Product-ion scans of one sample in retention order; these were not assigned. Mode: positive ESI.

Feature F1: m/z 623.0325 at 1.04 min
287.950 37
289.943 68
290.927 61
291.936 36
311.946 43
331.954 112
351.958 82
352.946 36
353.958 67
373.963 41
391.976 41
393.972 260
395.964 48
413.978 140
415.973 151
455.988 200
457.984 55
475.994 149
477.990 392
478.985 47
540.006 999
541.009 114
558.019 308
559.017 38
623.032 902

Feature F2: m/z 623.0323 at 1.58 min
125.993 47
204.975 46
269.937 59
274.933 38
287.948 49
289.942 69
290.926 39
291.940 50
311.947 37
329.958 51
331.954 130
333.949 39
351.959 107
352.944 39
353.955 46
371.967 35
391.972 42
393.971 237
395.965 39
413.976 155
415.973 152
416.960 34
455.987 201
457.983 61
475.994 237
477.989 403
478.987 53
540.006 999
541.007 118
558.017 366
559.022 39
623.033 852

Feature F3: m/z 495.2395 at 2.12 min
128.096 53
130.045 67
153.101 68
154.059 84
158.030 60
166.084 62
181.105 58
187.108 124
201.070 54
207.115 56
210.137 66
212.068 120
218.091 75
220.952 54
221.034 59
231.059 75
235.105 96
242.879 61
247.102 68
259.117 999
260.116 160
301.134 71
313.069 66
350.171 71
356.140 67
414.235 55
452.790 56

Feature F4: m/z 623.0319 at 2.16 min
125.992 34
204.975 34
269.938 45
274.933 38
287.947 57
289.943 88
290.928 35
291.939 42
311.947 32
329.958 42
331.954 128
333.946 45
351.959 94
353.957 39
373.966 49
391.972 32
393.971 244
395.969 50
411.981 32
413.978 155
415.971 162
455.988 213
457.985 65
475.995 245
477.990 437
478.990 43
540.007 999
541.007 118
558.018 345
559.023 41
623.033 921

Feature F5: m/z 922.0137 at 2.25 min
204.130 17
301.073 131
402.147 15
433.836 17
444.239 16
678.990 15
743.270 15
824.699 15
922.014 999

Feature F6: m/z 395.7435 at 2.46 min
98.063 113
110.073 126
120.081 121
129.103 267
130.106 67
141.075 59
141.102 430
143.115 79
147.115 243
167.116 100
169.097 595
183.149 249
185.172 92
195.112 134
211.143 66
212.146 117
213.122 85
217.118 61
225.168 62
226.123 64
226.157 284
229.152 412
244.164 999
245.163 144
247.111 72
266.146 197
267.153 60
270.194 64
287.148 76
309.190 127
315.200 88
326.207 193
337.189 285
338.180 65
348.179 61
363.201 120

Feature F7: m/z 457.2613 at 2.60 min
102.056 66
110.072 115
129.067 40
129.103 112
136.068 45
139.088 47
166.076 40
169.101 54
176.088 52
181.101 120
183.146 71
187.143 40
189.096 52
197.101 50
199.143 48
199.182 65
201.127 83
202.130 44
209.099 49
210.075 84
215.141 63
226.113 64
227.101 44
229.113 58
229.155 999
230.110 47
231.105 40
237.126 41
245.107 77
249.088 61
251.115 52
281.156 41
294.130 47
297.122 45
300.142 43
369.162 86

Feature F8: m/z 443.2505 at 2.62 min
109.079 46
110.074 82
115.089 56
120.084 77
129.103 177
130.090 52
130.109 79
136.079 45
147.114 46
156.142 65
166.089 51
169.094 67
183.142 62
185.092 193
188.073 192
195.076 59
197.095 51
197.155 44
201.127 80
211.143 70
213.087 85
215.104 46
215.141 103
226.121 62
229.127 98
229.155 999
230.156 180
231.100 67
233.123 95
239.140 67
240.136 51
251.106 48
252.175 54
256.168 45
309.148 190
330.112 45

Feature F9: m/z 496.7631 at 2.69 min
110.072 231
118.086 92
129.103 67
167.095 46
175.109 72
178.133 43
183.150 999
184.152 81
185.163 55
187.071 42
195.089 84
211.144 419
212.146 69
215.139 89
224.115 121
234.096 56
239.111 49
252.108 202
253.114 61
258.107 35
267.106 79
306.124 45
323.180 187
324.130 80
324.190 36
351.174 125
352.178 42
353.157 99
381.148 167
382.158 37
432.205 47
436.258 43
452.232 44
464.258 42
480.221 96
481.219 53

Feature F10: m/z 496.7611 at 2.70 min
110.072 314
129.103 96
164.119 48
167.091 71
175.106 59
178.135 77
183.149 999
184.152 72
185.163 42
187.071 89
195.087 66
211.144 356
212.143 58
215.138 141
224.114 162
226.151 97
229.152 55
234.097 43
239.116 52
252.107 179
253.114 45
267.108 123
323.181 225
324.131 64
351.178 182
352.178 43
353.156 48
381.149 110
396.259 48
436.264 56
438.178 71
452.188 44
452.225 50
464.261 42
480.225 78
481.214 70

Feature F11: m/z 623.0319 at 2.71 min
125.992 35
269.936 45
274.934 35
287.949 51
289.943 69
290.928 48
291.936 37
329.959 36
331.954 117
333.947 45
351.959 79
353.956 51
391.975 35
393.970 211
395.964 34
413.976 152
415.972 149
455.986 183
457.985 55
475.992 227
477.988 408
478.987 46
540.006 999
541.009 113
558.017 359
559.016 41
623.032 901

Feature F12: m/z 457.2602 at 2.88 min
98.062 107
110.070 148
120.085 60
125.070 62
129.103 124
130.051 55
132.098 59
136.079 54
141.103 62
167.081 90
167.100 59
167.123 65
171.106 66
181.097 79
183.113 128
183.144 131
185.163 108
187.110 76
195.112 93
199.140 107
211.146 73
213.089 106
213.121 100
215.138 55
229.154 999
230.159 125
235.114 55
247.111 379
248.116 106
255.161 63
263.138 318
270.098 60
309.137 87
309.164 72
344.169 101
360.191 140

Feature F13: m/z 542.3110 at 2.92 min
129.102 158
143.119 999
144.120 163
169.129 278
171.111 291
173.130 262
197.099 207
197.128 283
197.164 194
199.142 210
201.121 165
209.125 188
217.117 160
225.152 173
228.137 174
229.153 783
231.105 191
240.130 236
247.131 161
254.148 182
270.182 163
283.182 223
284.161 322
297.155 260
301.193 206
311.168 572
312.172 207
316.188 160
325.192 177
326.210 157
329.182 310
339.197 188
382.243 281
393.229 302
410.237 474
464.192 155

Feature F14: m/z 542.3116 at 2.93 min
116.070 102
131.085 117
143.119 999
144.127 118
159.075 365
169.133 206
171.114 485
185.089 146
197.100 121
197.134 112
197.162 279
201.127 112
212.138 158
225.159 185
228.135 267
229.155 159
240.132 199
247.127 126
254.155 238
282.179 120
283.178 134
284.162 132
285.160 112
296.174 137
297.156 164
298.162 108
311.168 543
312.174 131
329.189 207
344.188 115
368.229 130
382.247 146
393.222 144
400.256 182
410.240 399
460.251 114

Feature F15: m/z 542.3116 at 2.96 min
128.109 68
129.102 82
143.118 999
144.123 172
159.080 77
169.134 288
171.113 520
172.112 93
173.128 112
183.112 91
197.104 76
197.129 129
197.167 195
199.143 86
201.126 75
212.143 192
215.110 80
228.134 294
229.132 70
240.132 180
254.149 104
283.175 119
284.165 93
285.162 73
296.172 85
311.170 538
312.177 85
315.164 136
329.180 128
356.228 75
382.254 101
393.220 116
400.254 123
410.247 374
460.257 199
492.293 85

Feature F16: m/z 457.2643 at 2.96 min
98.064 93
102.059 60
129.099 78
138.053 94
145.053 65
169.060 75
178.062 56
181.108 108
183.112 80
185.097 142
195.118 79
197.087 106
199.176 102
201.124 211
208.107 59
209.094 58
211.107 62
213.087 136
213.123 108
215.138 87
227.116 62
229.154 999
230.162 79
233.115 92
239.142 83
240.140 81
244.092 68
245.114 169
246.151 66
247.116 131
257.164 57
263.145 87
267.133 78
312.166 64
315.136 68
333.711 57

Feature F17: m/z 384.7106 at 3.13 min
148.062 92
159.046 94
161.058 76
172.106 117
181.072 69
183.147 150
184.113 77
187.039 146
197.080 68
199.102 69
199.136 66
205.051 180
211.142 169
214.092 73
215.138 413
216.144 149
225.123 67
227.104 127
229.156 111
238.061 67
243.090 79
243.132 999
244.128 88
245.113 880
246.118 135
255.044 66
256.080 81
282.180 69
283.183 67
304.070 67
338.210 74
340.183 116
341.181 115
356.214 210
368.183 105
369.194 74

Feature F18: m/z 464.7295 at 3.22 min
106.053 149
110.072 114
130.067 529
136.078 135
141.103 165
145.059 169
151.089 106
156.134 159
157.061 95
159.090 195
169.099 367
170.061 93
175.073 185
193.081 210
199.092 98
211.141 182
214.084 266
232.092 238
244.106 115
256.146 430
263.132 116
266.152 115
282.143 103
283.138 999
284.141 186
285.144 129
295.140 139
331.136 101
341.149 92
351.206 91
364.186 120
368.226 121
380.190 254
396.222 272
397.222 162
401.169 94

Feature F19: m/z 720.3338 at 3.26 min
117.064 97
130.069 125
145.060 109
159.021 65
193.089 230
213.123 94
214.082 103
228.137 86
232.090 259
250.104 198
256.144 288
257.148 110
263.135 106
283.136 73
284.140 286
331.136 87
341.156 433
342.169 91
400.196 117
401.204 87
410.180 71
428.190 125
436.125 84
436.192 80
446.199 79
454.719 85
503.266 68
510.249 67
512.202 85
515.219 85
516.222 91
533.230 999
534.239 135
535.238 91
622.032 104
680.300 116

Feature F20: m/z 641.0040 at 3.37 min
116.073 79
169.077 69
174.049 60
183.151 64
198.020 69
203.091 71
205.095 105
215.141 66
226.084 59
228.172 62
230.151 94
244.131 69
255.209 74
263.147 58
283.146 66
284.958 62
285.926 60
297.112 69
316.128 69
325.057 60
328.132 76
381.107 83
387.151 62
418.176 62
453.249 59
473.243 62
479.166 59
498.718 79
499.452 68
540.014 64
569.209 72
582.139 59
586.251 60
599.297 58
602.021 999
603.027 264

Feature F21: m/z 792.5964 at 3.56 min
136.070 36
169.047 35
208.182 35
209.165 116
228.121 39
310.173 32
320.899 34
322.248 166
323.260 65
327.206 34
339.257 38
341.237 56
435.334 160
435.799 31
452.365 71
466.198 32
474.725 35
540.006 37
546.968 35
548.430 52
565.452 61
602.018 50
607.320 31
622.026 48
650.298 32
661.486 70
662.501 80
679.532 58
680.516 65
688.552 61
696.106 32
713.918 30
729.913 48
774.591 210
775.591 142
792.596 999

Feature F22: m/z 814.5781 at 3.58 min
163.071 15
170.051 13
175.025 13
177.055 14
187.146 12
194.096 12
195.078 13
210.951 14
249.182 12
281.185 19
292.179 13
308.098 14
312.949 13
365.198 14
400.051 12
444.167 14
447.187 15
556.491 14
566.981 12
597.874 15
602.025 13
620.969 13
622.023 38
643.927 12
658.715 13
687.920 14
723.836 14
732.028 15
811.445 13
814.579 999

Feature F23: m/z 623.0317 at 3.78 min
125.992 38
204.972 34
245.936 34
247.933 36
269.937 56
287.949 50
289.944 70
290.926 49
291.939 42
329.959 46
331.953 116
333.948 55
349.967 38
351.958 91
353.955 47
373.964 52
391.976 34
393.970 211
395.966 45
411.977 36
413.975 155
414.967 35
415.973 136
455.986 210
457.983 68
475.993 228
477.988 413
478.988 49
540.006 999
541.009 129
558.016 362
559.017 48
623.031 935

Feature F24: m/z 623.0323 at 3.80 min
125.992 34
245.938 37
269.937 38
287.948 53
289.943 79
290.925 61
291.941 37
311.946 40
329.960 54
331.954 150
333.950 49
351.959 114
353.953 60
373.961 48
391.974 38
393.968 238
395.964 64
413.975 173
415.972 111
455.987 232
457.983 68
475.992 257
477.989 411
478.985 40
540.006 999
541.008 117
558.016 338
559.019 46
623.030 912

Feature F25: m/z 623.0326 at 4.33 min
269.938 36
287.946 50
289.944 55
290.928 46
291.937 45
329.958 46
331.953 142
333.950 37
349.964 35
351.959 107
353.955 55
373.965 53
393.970 229
395.968 54
411.979 30
413.975 172
415.973 148
455.988 191
457.981 59
475.994 277
477.987 399
478.987 60
540.006 999
541.009 126
558.017 333
559.019 37
602.021 31
623.032 814

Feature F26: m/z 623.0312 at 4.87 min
245.939 31
269.935 42
274.932 33
287.948 37
289.942 68
290.927 45
291.937 47
329.959 56
331.952 121
333.950 31
349.961 35
351.957 84
353.955 37
373.964 48
391.974 38
393.970 238
395.964 36
411.980 39
413.976 150
415.971 152
455.988 211
457.983 76
475.993 247
477.989 339
478.991 40
494.005 40
540.006 999
541.006 118
558.016 338
559.021 35
623.032 867

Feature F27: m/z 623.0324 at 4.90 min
125.993 44
269.937 59
287.947 38
289.943 61
290.927 45
291.938 53
329.958 42
331.952 123
333.947 34
349.962 35
351.960 77
353.955 47
373.966 41
391.976 38
393.971 234
395.967 46
413.976 156
415.972 131
455.986 217
457.981 75
475.994 273
477.988 395
478.989 53
540.005 999
541.009 125
558.017 332
559.020 51
623.032 826

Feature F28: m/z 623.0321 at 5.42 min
204.975 38
274.932 34
287.946 43
289.943 84
290.926 38
291.941 45
329.954 46
331.952 125
351.960 94
353.952 36
373.960 46
391.974 38
393.971 217
395.966 51
411.982 42
413.977 126
415.971 143
455.986 228
457.983 74
475.993 212
477.990 372
478.984 52
540.006 999
541.009 118
558.015 347
559.018 48
623.034 896

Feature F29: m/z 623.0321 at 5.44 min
125.992 44
204.973 33
247.935 33
269.937 68
274.932 35
287.946 52
289.945 65
290.929 60
291.939 63
311.944 36
331.953 125
333.948 49
349.964 41
351.958 99
352.945 37
353.955 42
373.962 42
393.969 227
394.973 32
395.966 58
413.977 158
415.973 142
416.966 31
455.987 228
457.979 64
475.993 255
476.999 33
477.989 423
478.984 45
540.006 999
541.009 114
558.016 356
559.017 44
623.032 843

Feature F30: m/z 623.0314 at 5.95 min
125.992 44
245.936 37
269.938 66
287.947 64
289.942 85
290.926 50
291.937 64
292.925 43
309.952 38
311.947 45
329.956 48
331.954 161
333.947 37
349.963 35
351.960 127
352.949 38
353.956 57
371.966 45
373.965 43
391.973 43
393.969 269
394.971 34
395.967 34
413.976 171
415.973 184
416.958 39
455.986 240
457.982 73
475.993 302
477.989 444
478.990 67
540.007 999
541.010 138
558.017 352
559.019 51
623.032 876

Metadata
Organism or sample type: Bacillus subtilis
Acquired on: maXis
Genotype: morphotype ML
Strain: EA-CB0015
Study: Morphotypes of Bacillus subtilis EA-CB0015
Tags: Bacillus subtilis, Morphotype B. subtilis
